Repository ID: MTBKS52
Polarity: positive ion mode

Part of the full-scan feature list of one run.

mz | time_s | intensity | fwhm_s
130.967 | 651 | 3.6e1 | 6
184.991 | 652 | 3.0e1 | 6
182.982 | 652 | 2.6e1 | 4
101.510 | 652 | 1.1e1 | 6
110.518 | 652 | 6.1e0 | 12
127.971 | 652 | 5.1e0 | 3
154.999 | 653 | 2.9e1 | 7
171.994 | 653 | 1.3e1 | 3
130.011 | 654 | 6.1e0 | 4
114.076 | 654 | 5.7e0 | 5
201.011 | 655 | 2.5e1 | 11
158.005 | 655 | 1.5e1 | 4
159.967 | 655 | 8.1e0 | 3
182.987 | 655 | 3.0e1 | 5
130.970 | 655 | 2.8e1 | 4
139.987 | 656 | 3.7e1 | 5
102.015 | 656 | 6.5e0 | 3
117.962 | 657 | 1.3e1 | 6
111.522 | 657 | 3.1e1 | 27
348.143 | 657 | 2.4e1 | 3
159.969 | 657 | 1.2e1 | 4
213.890 | 657 | 5.1e0 | 5
102.031 | 657 | 5.1e0 | 7
114.019 | 658 | 6.1e0 | 2
102.092 | 658 | 1.8e1 | 9
169.980 | 659 | 9.3e0 | 4
140.954 | 659 | 8.1e0 | 3
208.095 | 659 | 7.1e0 | 4
142.965 | 660 | 1.0e1 | 5
101.073 | 660 | 8.1e0 | 8
138.974 | 661 | 7.4e0 | 4
128.958 | 661 | 2.8e1 | 3
577.294 | 661 | 9.1e0 | 5
163.986 | 661 | 5.1e0 | 4
241.887 | 662 | 2.8e1 | 6
158.007 | 662 | 1.3e1 | 6
243.896 | 662 | 1.3e1 | 4
153.005 | 662 | 5.1e0 | 8
182.982 | 663 | 2.9e1 | 6
154.994 | 663 | 2.7e1 | 8
223.999 | 663 | 7.1e0 | 6
143.960 | 664 | 2.3e1 | 4
113.018 | 664 | 1.7e1 | 6
112.964 | 665 | 1.4e1 | 11
337.280 | 665 | 1.0e1 | 4
100.008 | 665 | 8.1e0 | 8
139.992 | 666 | 3.6e1 | 7
142.960 | 666 | 1.4e1 | 4
661.381 | 666 | 1.1e1 | 4
282.906 | 666 | 6.1e0 | 4
369.154 | 666 | 7.1e0 | 3
184.993 | 667 | 2.7e1 | 11
159.970 | 667 | 1.4e1 | 4
157.000 | 667 | 7.1e0 | 5
243.887 | 668 | 1.1e1 | 5
100.510 | 668 | 4.1e1 | 5
143.963 | 669 | 2.5e1 | 4
114.976 | 669 | 7.1e0 | 3
111.983 | 670 | 1.3e1 | 3
130.969 | 670 | 2.1e1 | 13
1009.523 | 670 | 1.4e1 | 4
543.191 | 670 | 7.1e0 | 4
527.240 | 671 | 3.4e1 | 3
559.175 | 671 | 3.1e1 | 4
561.183 | 671 | 2.0e1 | 5
101.508 | 671 | 9.5e0 | 4
282.920 | 671 | 9.0e0 | 4
471.126 | 672 | 1.1e1 | 5
158.006 | 672 | 1.1e1 | 6
165.985 | 672 | 7.1e0 | 3
337.279 | 672 | 4.3e1 | 4
111.518 | 672 | 2.0e1 | 4
112.520 | 672 | 1.9e1 | 3
100.012 | 673 | 1.7e1 | 7
149.030 | 674 | 7.1e0 | 6
102.129 | 674 | 5.1e0 | 6
185.989 | 675 | 1.5e1 | 6
240.108 | 675 | 2.4e1 | 5
112.515 | 675 | 1.6e1 | 6
619.265 | 676 | 2.1e1 | 6
113.015 | 676 | 2.0e1 | 13
165.993 | 676 | 1.4e1 | 5
145.958 | 676 | 1.3e1 | 11
242.895 | 676 | 7.1e0 | 3
126.972 | 676 | 5.1e0 | 4
124.961 | 676 | 5.1e0 | 4
155.000 | 677 | 2.5e1 | 9
101.075 | 678 | 1.2e1 | 5
101.970 | 678 | 6.1e0 | 5
142.991 | 679 | 1.1e1 | 5
282.915 | 679 | 8.1e0 | 4
201.012 | 679 | 1.4e1 | 5
169.982 | 679 | 9.0e0 | 6
495.174 | 679 | 6.1e0 | 6
139.989 | 680 | 4.1e1 | 17
636.200 | 680 | 1.9e1 | 5
111.980 | 680 | 1.3e1 | 3
142.961 | 680 | 8.1e0 | 4
561.280 | 681 | 3.3e1 | 5
637.201 | 681 | 3.0e1 | 5
184.987 | 681 | 2.7e1 | 11
538.320 | 681 | 1.7e1 | 6
102.094 | 681 | 1.4e1 | 10
261.229 | 681 | 4.4e1 | 4
111.523 | 681 | 2.4e1 | 4
535.202 | 681 | 1.4e1 | 4
186.967 | 682 | 3.7e1 | 11
601.270 | 682 | 2.6e1 | 5
241.882 | 682 | 2.1e1 | 3
571.254 | 682 | 1.0e1 | 4
355.284 | 683 | 1.2e1 | 5
130.971 | 683 | 1.9e1 | 10
165.992 | 683 | 1.1e1 | 3
143.965 | 684 | 2.1e1 | 5
142.966 | 684 | 1.3e1 | 6
337.281 | 684 | 2.1e1 | 5
125.966 | 684 | 1.2e1 | 5
114.975 | 684 | 9.1e0 | 10
112.519 | 685 | 2.0e1 | 15
102.130 | 686 | 7.7e0 | 4
163.992 | 686 | 6.1e0 | 4
143.962 | 687 | 3.4e1 | 12
159.972 | 687 | 1.2e1 | 6
125.960 | 689 | 1.2e1 | 4
101.071 | 689 | 1.0e1 | 3
479.716 | 689 | 6.1e0 | 3
140.999 | 689 | 2.2e1 | 4
110.520 | 689 | 1.1e1 | 2
242.883 | 690 | 6.1e0 | 5
145.960 | 690 | 1.5e1 | 3
100.011 | 690 | 1.3e1 | 8
101.003 | 691 | 7.1e0 | 5
452.245 | 691 | 1.9e1 | 4
469.239 | 692 | 3.2e1 | 5
102.014 | 692 | 9.1e0 | 5
140.997 | 693 | 1.9e1 | 3
508.267 | 693 | 2.5e1 | 4
561.189 | 693 | 2.0e1 | 6
201.006 | 693 | 1.7e1 | 4
563.191 | 693 | 1.6e1 | 4
165.986 | 694 | 1.3e1 | 7
241.886 | 694 | 2.2e1 | 7
405.282 | 694 | 1.1e1 | 4
101.011 | 694 | 9.1e0 | 12
185.992 | 695 | 1.1e1 | 5
112.958 | 695 | 8.4e0 | 4
569.256 | 696 | 1.7e1 | 3
145.958 | 696 | 1.0e1 | 2
101.506 | 696 | 8.1e0 | 15
156.997 | 696 | 7.4e0 | 3
532.347 | 696 | 3.4e1 | 6
111.984 | 696 | 1.1e1 | 8
213.893 | 696 | 7.1e0 | 4
497.307 | 697 | 1.4e1 | 3
117.961 | 697 | 1.1e1 | 4
100.015 | 697 | 1.1e1 | 4
114.074 | 697 | 7.1e0 | 7
130.970 | 697 | 1.7e1 | 7
579.293 | 698 | 3.2e1 | 8
114.016 | 699 | 7.1e0 | 5
172.000 | 699 | 7.1e0 | 5
143.960 | 699 | 2.4e1 | 4
110.519 | 700 | 6.1e0 | 2
201.012 | 700 | 2.2e1 | 9
241.886 | 701 | 2.2e1 | 8
125.962 | 701 | 6.5e0 | 7
145.964 | 702 | 1.0e1 | 4
111.518 | 702 | 2.0e1 | 5
112.518 | 702 | 1.5e1 | 4
258.895 | 702 | 1.0e1 | 8
158.962 | 703 | 4.5e1 | 3
130.967 | 703 | 2.1e1 | 8
130.009 | 703 | 1.3e1 | 7
101.006 | 703 | 1.2e1 | 3
138.980 | 703 | 6.1e0 | 6
117.965 | 704 | 8.2e0 | 3
102.092 | 704 | 1.4e1 | 13
650.224 | 706 | 1.2e1 | 7
165.986 | 706 | 1.1e1 | 5
651.235 | 706 | 1.6e1 | 3
101.073 | 706 | 1.5e1 | 4
242.892 | 706 | 6.1e0 | 3
522.289 | 707 | 2.8e1 | 4
114.971 | 707 | 8.1e0 | 6
201.009 | 708 | 1.7e1 | 6
101.011 | 708 | 6.9e0 | 4
182.981 | 708 | 3.1e1 | 3
130.969 | 708 | 2.3e1 | 4
101.014 | 708 | 7.1e0 | 4
110.524 | 709 | 6.1e0 | 7
149.956 | 709 | 6.1e0 | 5
128.954 | 711 | 2.3e1 | 6
102.096 | 711 | 1.2e1 | 7
139.990 | 711 | 4.1e1 | 15
496.348 | 711 | 3.9e1 | 6
165.986 | 711 | 1.1e1 | 4
497.342 | 712 | 1.2e1 | 3
125.968 | 712 | 8.1e0 | 11
114.016 | 712 | 7.1e0 | 9
183.993 | 712 | 6.1e0 | 3
182.978 | 714 | 3.9e1 | 5
143.963 | 714 | 3.6e1 | 27
184.993 | 714 | 3.1e1 | 6
241.886 | 714 | 2.7e1 | 5
102.026 | 714 | 6.1e0 | 3
112.518 | 715 | 2.7e1 | 14
245.881 | 715 | 8.1e0 | 7
154.998 | 715 | 2.5e1 | 3
101.510 | 715 | 9.1e0 | 9
117.960 | 715 | 8.2e0 | 5
128.955 | 716 | 2.0e1 | 5
110.019 | 717 | 4.0e1 | 93
184.987 | 717 | 3.0e1 | 9
112.963 | 717 | 1.7e1 | 7
471.246 | 717 | 1.5e1 | 3
223.995 | 717 | 1.3e1 | 6
201.016 | 717 | 1.0e1 | 4
349.290 | 718 | 9.1e0 | 3
490.265 | 718 | 8.1e0 | 2
169.979 | 718 | 1.2e1 | 4
586.447 | 719 | 8.1e0 | 5
145.956 | 719 | 1.8e1 | 11
533.367 | 719 | 1.6e1 | 6
155.005 | 719 | 1.2e1 | 5
543.420 | 719 | 7.1e0 | 5
511.393 | 720 | 1.3e1 | 5
459.333 | 720 | 1.0e1 | 5
573.435 | 720 | 1.0e1 | 4
115.967 | 721 | 2.9e1 | 54
498.403 | 721 | 2.8e1 | 5
100.011 | 721 | 1.5e1 | 19
144.986 | 721 | 9.7e0 | 5
151.986 | 721 | 6.1e0 | 7
153.986 | 721 | 6.6e0 | 7
114.079 | 721 | 6.1e0 | 6
184.992 | 722 | 3.2e1 | 5
130.971 | 722 | 1.8e1 | 5
158.968 | 723 | 3.7e1 | 5
241.890 | 723 | 2.2e1 | 3
112.520 | 723 | 1.8e1 | 7
415.314 | 723 | 1.5e1 | 4
151.098 | 723 | 1.2e1 | 3
101.506 | 723 | 8.1e0 | 4
272.896 | 723 | 7.8e0 | 3
303.879 | 723 | 6.6e0 | 5
185.984 | 723 | 1.2e1 | 6
114.973 | 723 | 5.1e0 | 8
213.896 | 724 | 7.1e0 | 6
402.299 | 724 | 3.9e1 | 5
128.957 | 725 | 1.8e1 | 14
157.998 | 725 | 1.3e1 | 3
382.326 | 725 | 7.1e0 | 6
489.166 | 725 | 8.1e0 | 3
274.858 | 725 | 6.1e0 | 4
137.963 | 726 | 1.3e1 | 4
124.965 | 726 | 6.1e0 | 4
130.010 | 726 | 5.1e0 | 10
101.072 | 727 | 1.1e1 | 6
201.011 | 728 | 1.4e1 | 4
114.013 | 728 | 7.1e0 | 3
163.984 | 728 | 5.1e0 | 6
277.186 | 728 | 4.3e1 | 5
112.517 | 728 | 1.9e1 | 8
182.972 | 729 | 3.4e1 | 11
115.968 | 729 | 2.6e1 | 7
109.518 | 729 | 6.1e0 | 7
415.313 | 729 | 2.1e1 | 5
262.146 | 729 | 1.7e1 | 4
142.961 | 730 | 7.7e0 | 5
102.507 | 730 | 5.3e0 | 5
158.965 | 730 | 4.3e1 | 8
142.991 | 731 | 1.2e1 | 4
102.094 | 731 | 1.1e1 | 6
596.268 | 731 | 8.1e0 | 5
296.138 | 731 | 6.1e0 | 4
130.970 | 731 | 1.8e1 | 4
532.389 | 731 | 1.7e1 | 5
305.265 | 732 | 1.0e1 | 5
149.993 | 732 | 8.1e0 | 3
114.969 | 732 | 7.1e0 | 3
169.984 | 732 | 1.0e1 | 4
103.959 | 732 | 6.1e0 | 4
114.016 | 733 | 7.1e0 | 9
502.388 | 733 | 6.1e0 | 4
101.014 | 733 | 6.1e0 | 3
488.367 | 734 | 1.7e1 | 4
102.131 | 734 | 1.0e1 | 9
145.932 | 734 | 7.1e0 | 4
171.994 | 734 | 5.1e0 | 6
145.960 | 735 | 1.5e1 | 5
109.519 | 735 | 5.9e0 | 2
115.964 | 735 | 3.0e1 | 6
117.963 | 735 | 1.6e1 | 2
102.095 | 736 | 1.1e1 | 3
112.519 | 736 | 2.9e1 | 41
124.963 | 736 | 5.1e0 | 7
108.964 | 737 | 5.9e0 | 4
113.017 | 737 | 2.5e1 | 22
143.960 | 738 | 4.0e1 | 2
154.966 | 738 | 1.1e1 | 5
158.004 | 739 | 1.2e1 | 4
169.978 | 739 | 1.0e1 | 4
110.519 | 739 | 7.1e0 | 6
102.033 | 739 | 7.1e0 | 5
679.405 | 739 | 5.1e0 | 3
158.965 | 739 | 3.6e1 | 5
140.957 | 740 | 1.5e1 | 5
286.902 | 740 | 6.1e0 | 4
102.087 | 741 | 1.1e1 | 3
101.965 | 741 | 7.8e0 | 3
130.969 | 742 | 1.2e1 | 4
138.972 | 742 | 8.4e0 | 5
109.519 | 742 | 6.1e0 | 2
110.924 | 742 | 5.3e0 | 4
241.887 | 743 | 2.7e1 | 24
165.989 | 744 | 1.6e1 | 4
159.973 | 744 | 1.1e1 | 4
127.970 | 744 | 6.1e0 | 3
115.967 | 744 | 2.9e1 | 11
101.509 | 744 | 1.2e1 | 6
415.230 | 744 | 5.4e0 | 4
140.998 | 745 | 2.6e1 | 6
184.988 | 745 | 3.7e1 | 6
130.966 | 745 | 1.5e1 | 6
102.509 | 745 | 9.1e0 | 6
101.013 | 745 | 9.1e0 | 6
117.965 | 746 | 1.3e1 | 5
112.965 | 746 | 7.1e0 | 3
480.297 | 746 | 6.5e0 | 2
137.968 | 747 | 1.6e1 | 4
556.453 | 747 | 1.1e1 | 5
128.953 | 747 | 1.6e1 | 6
171.157 | 747 | 5.1e0 | 4
144.989 | 748 | 1.2e1 | 7
110.963 | 748 | 5.9e0 | 3
223.992 | 749 | 1.8e1 | 7
108.957 | 749 | 6.1e0 | 5
102.094 | 749 | 1.1e1 | 6
108.964 | 749 | 8.1e0 | 4
101.013 | 750 | 1.1e1 | 7
114.077 | 750 | 9.5e0 | 9
260.881 | 750 | 6.1e0 | 5
110.019 | 750 | 4.4e1 | 50
241.891 | 750 | 3.1e1 | 3
182.189 | 750 | 6.1e0 | 2
130.016 | 750 | 6.1e0 | 2
158.965 | 751 | 4.0e1 | 4
243.886 | 751 | 1.7e1 | 3
149.943 | 751 | 9.2e0 | 4
128.952 | 752 | 1.5e1 | 3
171.986 | 752 | 6.1e0 | 3
154.996 | 753 | 2.4e1 | 6
205.084 | 753 | 9.1e0 | 4
150.029 | 753 | 8.1e0 | 4
301.149 | 754 | 2.4e1 | 4
185.997 | 754 | 8.1e0 | 5
279.168 | 754 | 1.5e1 | 5
153.969 | 754 | 1.0e1 | 4
274.852 | 754 | 6.1e0 | 5
140.999 | 755 | 2.7e1 | 6
144.988 | 755 | 1.0e1 | 4
114.018 | 755 | 1.0e1 | 3
102.091 | 755 | 7.1e0 | 6
143.964 | 757 | 4.1e1 | 19
223.996 | 757 | 2.1e1 | 8
110.519 | 757 | 6.1e0 | 7
113.016 | 758 | 2.5e1 | 14
117.962 | 758 | 1.5e1 | 16
114.966 | 758 | 8.1e0 | 4
169.981 | 758 | 7.1e0 | 4
102.032 | 758 | 6.1e0 | 4
101.009 | 758 | 1.4e1 | 6
101.510 | 758 | 1.2e1 | 8
159.979 | 758 | 1.0e1 | 6
100.960 | 758 | 5.3e0 | 5
137.970 | 759 | 1.4e1 | 4
282.905 | 759 | 8.4e0 | 3
284.916 | 759 | 9.1e0 | 4
128.956 | 760 | 1.8e1 | 7
512.416 | 760 | 1.8e1 | 5
158.964 | 760 | 2.9e1 | 17
165.989 | 760 | 1.8e1 | 6
140.994 | 761 | 2.6e1 | 3
451.370 | 761 | 1.0e1 | 5
112.077 | 761 | 5.1e0 | 3
126.983 | 761 | 5.1e0 | 2
424.373 | 762 | 1.6e1 | 4
496.447 | 762 | 8.1e0 | 4
145.958 | 763 | 2.4e1 | 11
142.994 | 763 | 1.3e1 | 6
125.966 | 763 | 1.1e1 | 10
124.974 | 763 | 5.1e0 | 4
102.133 | 764 | 5.8e0 | 6
241.889 | 764 | 3.0e1 | 10
429.325 | 764 | 2.8e1 | 4
110.520 | 765 | 8.3e0 | 5
101.969 | 765 | 6.1e0 | 5
109.520 | 765 | 6.0e0 | 4
108.963 | 765 | 1.0e1 | 6
144.988 | 766 | 1.2e1 | 10
